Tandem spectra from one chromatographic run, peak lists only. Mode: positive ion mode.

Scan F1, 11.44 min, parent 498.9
112.4   6,
159.0   41,
161.0   5,
170.0   7,
176.0   5,
184.9   6,
227.0   100,
228.0   7,
229.0   5,
243.3   6,
252.9   7,
256.2   6,
258.2   8,
284.8   8,
286.3   5,
293.0   5,
294.9   12,
311.1   5,
320.9   5,
362.9   24,
364.9   7,
388.8   5,
430.9   6,
464.5   6,
467.8   6,
495.6   10,
496.4   5,
496.5   5,
496.6   14,
496.8   6,
497.4   5

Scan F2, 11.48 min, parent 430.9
47.6   8,
91.0   7,
148.1   6,
159.0   28,
163.1   6,
165.1   7,
181.2   9,
184.9   6,
226.3   6,
227.0   100,
227.0   7,
227.9   5,
261.2   7,
294.9   5,
303.1   7,
319.9   7,
320.9   6,
362.9   5,
365.0   7,
383.2   6,
387.2   11,
428.4   6,
429.3   8,
429.4   10,
431.3   5

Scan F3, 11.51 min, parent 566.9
55.3   7,
159.0   50,
227.0   100,
228.0   6,
254.3   7,
282.3   9,
294.9   25,
362.9   46,
363.9   5,
389.9   6,
430.9   52,
431.9   7,
432.9   4,
518.1   6,
522.6   5,
523.6   6,
533.3   7,
566.6   11,
566.9   7

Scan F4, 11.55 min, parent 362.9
80.5   5,
91.0   6,
108.1   5,
156.1   5,
159.0   72,
162.0   4,
224.6   5,
227.0   100,
228.0   6,
264.1   5,
303.3   5,
322.1   5,
361.2   7,
361.2   10,
363.3   10

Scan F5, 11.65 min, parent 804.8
159.0   9,
227.0   100,
228.0   8,
243.9   8,
254.3   13,
257.0   9,
264.9   8,
278.9   11,
284.8   9,
287.1   12,
294.9   13,
296.9   16,
298.9   11,
352.8   9,
362.9   30,
363.9   8,
381.0   11,
385.2   10,
430.9   39,
447.9   8,
482.4   8,
498.9   21,
558.8   9,
566.9   22,
567.9   16,
570.8   9,
605.5   9,
634.9   14,
672.9   14,
702.8   9,
741.0   9,
746.3   12,
749.8   9,
753.9   9,
802.7   9,
804.7   8

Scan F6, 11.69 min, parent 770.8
91.0   7,
96.0   6,
109.2   7,
158.6   8,
159.0   33,
164.2   6,
218.5   7,
227.0   100,
228.0   15,
229.0   10,
235.1   7,
242.9   6,
287.1   6,
289.3   6,
294.9   11,
336.9   6,
362.1   6,
362.9   45,
426.9   7,
430.9   29,
431.9   7,
433.0   6,
441.3   6,
498.9   57,
500.3   6,
559.5   6,
566.4   7,
566.9   31,
634.9   17,
694.9   8,
702.9   18,
703.9   6,
705.6   6,
732.4   6,
768.7   6,
769.0   7

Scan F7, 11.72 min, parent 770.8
91.0   10,
129.9   7,
138.9   7,
159.0   26,
213.9   7,
227.0   100,
228.0   8,
229.0   7,
242.9   7,
270.1   7,
294.9   31,
362.9   49,
399.0   8,
430.9   43,
431.9   8,
434.9   9,
498.9   79,
499.5   7,
499.9   9,
554.9   7,
566.9   60,
567.9   10,
568.9   10,
634.9   44,
635.9   9,
636.8   8,
636.9   7,
636.9   8,
694.9   7,
701.4   7,
701.4   6,
702.9   13,
713.0   7,
767.5   10,
768.7   7,
770.8   7

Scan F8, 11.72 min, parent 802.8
159.0   7,
163.1   8,
227.0   100,
228.0   7,
242.9   9,
265.8   6,
271.3   7,
285.1   7,
294.9   7,
312.0   8,
329.8   7,
346.8   6,
352.8   7,
362.9   14,
363.9   8,
374.1   8,
430.9   27,
431.9   5,
465.2   7,
498.9   33,
499.9   6,
540.9   7,
547.5   7,
556.9   7,
566.9   17,
634.9   4,
639.1   7,
669.0   6,
694.0   6,
736.8   7,
770.8   4,
802.7   9

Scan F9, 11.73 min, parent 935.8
54.8   13,
56.1   10,
159.0   8,
161.0   9,
227.0   100,
294.9   14,
295.9   8,
326.9   8,
352.9   8,
362.9   11,
364.9   9,
376.2   8,
388.7   10,
388.9   16,
444.2   9,
536.3   9,
555.2   8,
566.9   20,
570.2   9,
574.2   12,
592.8   9,
607.3   9,
634.9   11,
641.2   9,
659.2   12,
660.2   8,
666.0   9,
692.8   8,
702.9   13,
762.8   8,
770.9   19,
796.8   10,
828.8   9,
854.7   12,
878.8   10,
933.5   10

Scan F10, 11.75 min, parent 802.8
133.5   10,
159.0   20,
203.1   8,
227.0   100,
227.1   7,
302.2   9,
327.1   7,
345.2   8,
362.9   32,
366.9   7,
421.2   9,
430.9   22,
431.0   7,
431.9   7,
441.3   11,
441.3   7,
442.3   6,
489.9   8,
498.9   20,
507.0   9,
556.8   5,
566.9   7,
569.4   10,
624.8   8,
634.9   9,
635.9   8,
702.9   5,
799.5   7,
802.6   17

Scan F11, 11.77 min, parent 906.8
130.0   8,
158.9   10,
159.0   27,
189.1   9,
202.0   8,
227.0   100,
228.0   14,
294.9   13,
362.9   30,
364.9   9,
380.9   9,
430.3   8,
430.9   21,
434.9   9,
460.2   8,
482.8   8,
498.9   21,
498.9   11,
559.3   10,
566.9   32,
567.0   8,
582.9   10,
590.5   9,
609.3   8,
619.3   19,
634.9   13,
635.4   8,
635.9   12,
641.3   18,
673.5   9,
702.9   16,
770.9   13,
771.9   9,
803.4   10,
906.5   10,
906.7   10

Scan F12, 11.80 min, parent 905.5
159.0   45,
227.0   100,
228.0   7,
293.0   14,
294.9   13,
352.9   8,
359.0   8,
359.9   7,
362.9   46,
364.9   7,
420.9   9,
430.9   23,
492.2   11,
498.9   10,
504.2   8,
511.4   7,
520.2   12,
559.3   19,
566.9   21,
596.4   9,
598.8   7,
608.3   8,
620.3   9,
634.9   11,
637.3   10,
641.3   11,
663.6   9,
678.3   8,
702.9   21,
728.8   9,
747.0   7,
770.9   31,
771.9   10,
803.4   10,
903.0   7,
905.5   15

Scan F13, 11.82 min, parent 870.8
55.4   7,
159.0   15,
227.0   100,
228.0   7,
278.4   7,
294.9   8,
317.2   7,
322.1   7,
352.9   11,
353.0   7,
362.1   8,
362.9   9,
362.9   23,
364.9   8,
421.1   7,
430.9   23,
431.9   6,
452.5   8,
498.9   24,
500.9   9,
524.8   13,
566.9   38,
597.0   9,
601.8   11,
634.9   9,
635.4   7,
635.9   8,
666.8   7,
702.9   15,
733.7   10,
770.9   7,
771.9   8,
825.7   7,
867.6   7,
868.6   7

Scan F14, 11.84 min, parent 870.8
159.0   18,
162.9   7,
173.0   8,
201.0   7,
227.0   100,
228.0   12,
243.9   9,
262.9   9,
294.9   10,
299.2   9,
320.9   7,
327.2   7,
362.9   9,
376.3   9,
388.9   7,
420.9   8,
421.8   8,
422.9   9,
430.1   7,
430.9   14,
461.4   7,
464.2   7,
498.9   21,
499.0   9,
525.2   8,
566.9   18,
574.5   7,
585.4   8,
611.5   8,
635.9   8,
669.2   8,
702.9   21,
714.8   7,
821.7   8,
825.8   9,
863.1   7

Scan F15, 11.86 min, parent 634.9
51.3   8,
159.0   61,
182.2   7,
227.0   100,
228.0   6,
235.1   9,
242.0   7,
252.9   10,
259.4   11,
259.9   7,
270.9   14,
275.2   9,
294.9   14,
362.9   60,
363.9   8,
364.9   5,
430.9   93,
431.9   5,
432.9   11,
482.5   7,
498.9   6,
499.9   7,
502.8   8,
537.6   7,
548.3   8,
566.9   7,
575.8   8,
598.4   9,
604.8   8,
621.7   7,
631.4   6,
631.6   11,
632.5   7,
634.9   10

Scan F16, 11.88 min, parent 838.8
134.5   5,
159.0   18,
167.2   6,
184.9   5,
227.0   100,
228.0   11,
229.0   7,
294.9   12,
312.9   6,
316.1   5,
353.8   5,
362.9   16,
363.9   5,
404.9   5,
430.9   28,
431.9   7,
432.9   5,
433.0   4,
478.3   5,
498.9   21,
528.8   5,
540.9   4,
550.0   4,
566.9   66,
567.9   10,
568.9   6,
592.9   4,
624.8   4,
634.9   14,
635.9   7,
639.0   5,
702.9   30,
703.9   9,
770.9   5,
770.9   5,
838.8   9

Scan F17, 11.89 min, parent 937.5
159.0   32,
227.0   100,
272.0   10,
362.9   36,
389.9   10,
397.2   10,
430.9   19,
431.9   9,
472.9   10,
498.9   12,
501.2   9,
527.3   9,
545.2   12,
555.2   9,
559.5   9,
566.9   18,
567.9   9,
571.2   17,
572.2   13,
573.2   9,
599.4   9,
601.2   15,
615.2   15,
621.3   10,
624.3   9,
634.9   43,
635.9   12,
640.2   9,
641.2   16,
642.2   10,
643.2   10,
659.2   22,
660.2   13,
702.9   22,
770.9   24,
937.5   19

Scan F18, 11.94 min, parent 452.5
91.0   8,
164.9   7,
181.0   5,
226.3   8,
226.9   14,
228.3   6,
242.3   8,
270.3   8,
314.2   8,
354.8   7,
362.9   7,
371.2   6,
372.7   10,
382.3   6,
449.4   9,
450.2   8,
450.4   8,
450.7   8,
452.3   9,
452.4   7,
452.5   100,
452.9   7

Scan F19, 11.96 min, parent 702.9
91.0   6,
155.0   6,
157.0   4,
159.0   30,
177.0   5,
200.9   5,
226.9   100,
228.0   5,
235.1   4,
271.0   4,
294.9   4,
305.2   5,
345.3   5,
352.9   5,
362.9   26,
363.9   6,
375.3   4,
430.9   70,
431.9   4,
498.9   14,
499.9   3,
510.9   4,
566.9   17,
567.9   4,
634.9   4,
634.9   6,
665.4   4,
692.1   4,
702.5   3,
702.6   4,
702.9   5

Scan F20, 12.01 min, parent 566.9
55.7   7,
135.0   8,
158.9   9,
159.0   44,
160.0   8,
161.0   10,
226.9   100,
228.0   7,
230.9   6,
235.1   8,
252.1   7,
268.3   12,
282.3   7,
282.3   9,
294.9   29,
316.3   7,
325.2   8,
362.9   94,
363.0   8,
363.9   7,
365.0   7,
392.8   8,
430.9   81,
431.9   18,
489.9   7,
498.9   6,
499.9   9,
522.6   8,
524.2   8,
532.4   7,
533.3   7,
566.6   7,
566.9   7

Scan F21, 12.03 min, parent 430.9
91.0   6,
91.3   6,
157.2   5,
159.0   19,
184.9   5,
227.0   100,
228.0   16,
229.0   7,
249.1   6,
290.3   5,
294.9   10,
362.9   5,
365.0   5,
428.4   5,
428.7   5,
429.2   5,
429.4   5,
431.2   6

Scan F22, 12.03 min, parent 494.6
110.0   9,
157.0   7,
159.0   11,
165.1   7,
227.0   49,
260.3   8,
287.1   8,
288.9   6,
294.9   6,
303.3   5,
362.9   14,
382.8   6,
427.3   9,
430.9   12,
452.9   7,
453.3   7,
465.8   7,
492.5   5,
494.6   100

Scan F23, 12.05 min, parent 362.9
91.0   5,
159.0   93,
160.0   12,
215.2   5,
227.0   100,
228.0   4,
229.0   5,
229.7   4,
247.1   6,
258.1   5,
268.4   5,
272.6   7,
349.3   5,
361.1   5,
361.2   4,
361.2   4,
363.2   5,
363.2   11,
363.2   7

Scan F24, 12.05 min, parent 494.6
226.9   32,
251.1   5,
294.9   5,
303.3   5,
318.8   6,
357.9   4,
362.9   8,
430.9   5,
471.8   5,
477.5   5,
492.3   6,
494.4   5,
494.6   100

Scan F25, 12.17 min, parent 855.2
136.1   7,
159.0   7,
165.1   8,
227.0   52,
228.0   8,
242.9   8,
269.0   8,
313.2   7,
314.2   7,
320.9   10,
326.9   7,
329.2   7,
335.6   7,
362.9   19,
378.9   7,
388.9   8,
397.2   9,
430.9   12,
439.5   7,
444.2   7,
447.9   7,
456.3   7,
466.2   8,
498.9   11,
582.9   7,
615.4   11,
634.9   9,
651.9   11,
702.9   8,
719.9   11,
808.3   9,
828.8   8,
840.4   8,
853.0   9,
853.6   9,
855.2   100

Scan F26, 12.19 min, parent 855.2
159.0   6,
223.1   4,
227.0   23,
229.0   7,
240.0   4,
242.9   4,
243.9   6,
266.0   6,
268.0   4,
352.9   4,
362.9   6,
371.2   5,
383.2   5,
392.9   5,
430.9   6,
447.9   5,
498.9   13,
566.9   7,
583.9   6,
648.8   4,
651.9   4,
702.9   8,
703.0   5,
718.8   4,
720.9   5,
724.3   5,
745.3   4,
762.8   4,
783.8   5,
840.5   5,
853.2   8,
853.5   6,
853.7   5,
854.8   4,
854.9   5,
855.2   100

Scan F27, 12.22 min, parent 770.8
91.0   5,
159.0   17,
161.3   4,
227.0   100,
228.0   15,
229.2   6,
231.0   5,
249.2   5,
294.9   10,
322.2   6,
327.9   4,
353.3   5,
362.9   44,
363.9   9,
414.9   5,
430.9   52,
432.9   9,
469.9   6,
498.8   5,
498.9   51,
499.9   5,
500.0   5,
500.9   5,
519.6   5,
566.9   39,
567.9   11,
572.8   5,
633.9   5,
634.9   29,
635.8   5,
636.9   5,
701.9   5,
702.9   18,
704.9   5,
768.7   5,
770.8   12

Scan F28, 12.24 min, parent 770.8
91.0   5,
121.0   4,
159.0   24,
224.0   4,
226.0   5,
227.0   100,
228.0   8,
229.0   5,
298.9   5,
305.2   6,
319.3   5,
353.3   4,
362.9   33,
363.9   7,
385.2   4,
411.3   5,
420.9   6,
422.9   4,
430.9   60,
431.9   7,
498.9   64,
499.9   6,
500.9   7,
523.6   5,
566.9   36,
567.9   4,
568.9   8,
607.0   6,
634.9   31,
635.9   4,
637.0   4,
637.3   4,
691.2   5,
702.9   13,
732.5   5,
770.8   11

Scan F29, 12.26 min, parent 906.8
64.8   6,
146.1   5,
159.0   16,
205.6   7,
206.8   6,
227.0   100,
294.9   10,
326.9   4,
327.9   6,
354.2   5,
357.2   7,
362.9   31,
366.2   6,
369.2   5,
428.9   5,
430.9   31,
437.1   5,
448.9   6,
465.2   5,
498.9   10,
566.9   10,
567.9   7,
568.9   7,
575.3   5,
576.8   5,
634.9   42,
636.3   5,
702.9   25,
703.9   7,
704.8   5,
770.8   20,
819.3   4,
838.8   9,
865.7   5,
906.8   7,
906.9   8

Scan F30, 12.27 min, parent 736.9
86.2   7,
159.0   16,
227.0   100,
242.9   6,
310.9   8,
340.9   9,
352.9   7,
362.9   44,
368.2   9,
381.3   7,
420.8   9,
430.9   68,
431.9   12,
463.1   7,
465.2   8,
480.4   7,
498.9   9,
499.9   6,
505.2   7,
530.8   7,
566.9   9,
567.9   7,
572.8   7,
592.8   10,
599.9   8,
605.9   10,
635.9   9,
666.8   8,
702.9   9,
719.5   8,
732.8   6,
733.8   17,
734.8   8,
734.8   7,
736.5   16,
736.7   8

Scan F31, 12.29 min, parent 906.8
73.1   7,
159.0   21,
227.0   100,
227.0   5,
228.0   11,
252.9   8,
294.9   14,
336.9   5,
362.9   42,
363.9   9,
377.2   7,
430.9   27,
431.9   5,
462.9   6,
484.8   6,
498.9   16,
502.9   5,
519.2   4,
522.6   6,
566.9   12,
609.3   6,
632.8   7,
634.9   27,
635.9   6,
636.9   8,
683.8   5,
702.9   8,
704.6   6,
704.8   5,
770.8   15,
798.8   7,
838.8   14,
843.8   5,
903.1   5,
903.6   5,
904.6   6

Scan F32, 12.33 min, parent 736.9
153.1   10,
159.0   24,
227.0   100,
227.9   12,
244.3   7,
269.0   7,
289.1   7,
294.9   11,
298.3   7,
302.1   7,
318.3   7,
362.9   23,
363.0   6,
382.3   9,
430.9   41,
431.9   6,
471.1   10,
494.6   9,
498.9   9,
502.9   7,
566.9   17,
567.9   7,
572.9   8,
578.9   6,
626.0   8,
634.9   9,
661.4   6,
702.9   6,
719.7   6,
733.8   8,
734.8   7,
735.0   7,
736.5   6,
736.5   11,
736.8   7

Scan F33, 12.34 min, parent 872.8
159.0   11,
227.0   100,
227.9   8,
229.0   11,
294.9   18,
353.1   8,
362.9   21,
379.9   8,
430.9   31,
431.9   6,
452.5   10,
463.2   6,
498.9   18,
566.9   15,
567.9   5,
567.9   16,
569.9   5,
591.3   9,
593.3   9,
605.9   9,
634.9   9,
643.2   9,
702.9   29,
703.9   6,
709.1   9,
733.1   8,
736.8   8,
802.8   15,
853.8   9,
856.9   9,
868.6   7,
869.9   5,
870.8   6,
872.6   7,
872.8   11

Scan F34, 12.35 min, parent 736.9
70.2   11,
135.0   9,
159.0   39,
201.0   7,
226.9   100,
227.9   16,
229.0   8,
229.1   8,
229.6   8,
230.0   9,
294.9   8,
324.2   9,
343.9   8,
361.5   8,
362.9   41,
363.0   13,
381.3   11,
388.2   8,
401.9   8,
430.9   55,
431.9   14,
432.9   19,
452.5   10,
456.9   12,
494.4   7,
498.9   38,
505.9   7,
566.9   16,
573.5   7,
625.8   8,
634.9   9,
667.6   8,
702.8   13,
733.9   6,
736.6   7

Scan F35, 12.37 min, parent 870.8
148.1   7,
159.0   23,
210.7   6,
217.2   6,
227.0   100,
228.0   12,
229.0   9,
294.9   17,
295.9   7,
352.9   7,
354.1   10,
362.9   22,
430.9   23,
432.9   7,
447.7   6,
498.9   24,
524.8   7,
537.6   9,
556.8   6,
561.3   6,
566.9   23,
568.9   7,
571.5   7,
581.5   7,
592.6   7,
634.9   13,
666.8   7,
702.9   16,
703.9   7,
737.4   7,
744.7   7,
770.8   7,
807.6   7,
838.8   7,
868.6   10,
870.9   11

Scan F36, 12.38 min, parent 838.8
123.9   5,
157.0   5,
159.0   18,
227.0   100,
228.0   12,
229.0   5,
242.9   5,
284.8   5,
296.9   5,
302.2   5,
305.2   5,
317.9   5,
319.2   5,
328.9   6,
362.9   44,
430.9   42,
431.9   5,
496.9   5,
498.9   23,
530.9   6,
532.9   5,
566.9   39,
567.9   9,
568.9   5,
569.0   7,
615.8   5,
634.9   29,
635.9   6,
673.5   5,
702.9   53,
703.9   7,
704.9   5,
738.4   5,
770.8   16,
838.7   5,
838.8   12

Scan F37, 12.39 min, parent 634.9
91.0   6,
129.1   9,
150.7   6,
159.0   69,
160.0   9,
216.9   6,
227.0   100,
228.0   9,
229.0   7,
273.1   6,
275.2   6,
283.3   6,
294.9   10,
296.3   6,
351.3   7,
352.4   6,
362.9   88,
363.9   8,
405.3   6,
406.9   6,
414.8   5,
430.9   70,
431.9   7,
432.9   9,
435.0   6,
491.5   5,
499.9   7,
536.6   10,
559.6   8,
565.1   6,
566.9   11,
599.4   7,
631.4   6,
632.5   6,
633.0   5,
634.9   7

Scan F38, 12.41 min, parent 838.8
136.9   5,
141.8   4,
146.1   4,
159.0   22,
227.0   100,
227.1   4,
228.0   4,
242.9   4,
294.9   11,
295.9   4,
296.9   4,
299.3   5,
307.1   4,
362.9   38,
418.4   4,
424.2   5,
428.3   4,
430.9   57,
431.0   5,
431.9   11,
498.9   23,
499.9   7,
560.2   4,
566.8   4,
566.9   32,
570.7   4,
634.9   18,
635.2   4,
635.9   6,
702.9   38,
703.9   7,
704.9   4,
770.8   6,
772.7   4,
772.8   4,
801.5   4

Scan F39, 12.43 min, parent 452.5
159.0   6,
223.1   5,
227.0   17,
247.9   6,
259.0   6,
302.9   5,
310.3   5,
318.9   5,
331.0   8,
351.3   5,
362.9   6,
382.3   5,
383.3   6,
387.0   6,
391.3   5,
413.3   4,
422.3   6,
449.2   5,
450.5   5,
452.3   7,
452.5   100

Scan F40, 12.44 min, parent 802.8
109.1   9,
121.0   9,
158.9   8,
159.0   43,
175.0   8,
200.9   8,
227.0   100,
298.9   14,
352.8   8,
352.9   8,
353.9   8,
362.9   49,
383.2   11,
430.9   34,
432.9   9,
446.3   9,
498.9   22,
502.9   8,
566.9   25,
567.9   6,
608.9   8,
634.9   13,
667.7   8,
668.9   9,
702.9   19,
762.8   8,
770.9   7,
799.2   10,
799.7   7,
800.2   8,
802.7   8

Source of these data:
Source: Cyanobacteria
Mass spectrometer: maXis
Preparation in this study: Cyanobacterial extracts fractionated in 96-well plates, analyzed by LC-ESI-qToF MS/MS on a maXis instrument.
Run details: method: LC-ESI-qToF MS/MS, maXis
Study: Cyanobacteria
